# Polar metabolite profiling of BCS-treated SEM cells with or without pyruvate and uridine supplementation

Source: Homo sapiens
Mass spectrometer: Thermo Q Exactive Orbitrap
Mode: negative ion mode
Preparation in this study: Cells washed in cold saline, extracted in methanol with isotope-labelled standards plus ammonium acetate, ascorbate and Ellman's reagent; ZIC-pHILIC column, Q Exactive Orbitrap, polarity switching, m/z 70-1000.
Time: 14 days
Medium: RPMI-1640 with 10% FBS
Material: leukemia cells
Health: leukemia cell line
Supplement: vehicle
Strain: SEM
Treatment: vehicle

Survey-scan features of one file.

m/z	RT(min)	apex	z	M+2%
122.991	4.62	3.7e7	-	-
154.996	4.62	1.6e6	-	-
257.937	4.64	1.8e6	-	-
107.991	4.65	5.5e6	-	-
153.988	4.65	1.8e6	-	-
199.010	4.67	1.2e7	-	-
306.967	4.67	3.0e6	-	-
795.940	4.67	1.6e6	-	-
395.020	4.69	8.0e6	-	-
395.008	4.69	5.8e6	-	-
87.996	4.69	3.2e6	-	-
201.001	4.69	2.4e6	-	-
138.991	4.69	2.1e6	-	-
395.168	4.72	3.4e6	-	-
257.970	4.74	1.2e7	-	-
123.999	4.74	3.9e6	-	-
188.984	4.74	1.6e6	-	-
206.990	4.74	1.5e6	-	-
303.974	4.76	3.4e7	1	-
232.973	4.77	1.8e7	-	-
256.973	4.77	3.8e6	-	-
88.106	4.77	1.5e6	-	-
123.986	4.79	2.0e6	-	-
112.987	4.79	1.9e6	-	-
200.013	4.79	1.8e6	-	-
258.010	4.81	6.1e6	-	-
395.187	4.81	2.4e6	-	-
274.980	4.82	6.9e6	-	-
258.977	4.82	4.4e6	-	-
305.970	4.82	4.0e6	-	-
394.753	4.82	3.7e6	-	-
257.953	4.84	7.6e6	-	-
122.991	4.84	3.7e7	-	-
231.982	4.84	1.7e7	-	-
198.002	4.84	2.5e6	-	-
197.977	4.84	1.9e6	-	-
198.014	4.84	1.6e6	-	-
173.006	4.84	1.5e6	-	-
135.986	4.86	4.3e6	-	-
395.007	4.88	6.0e6	-	-
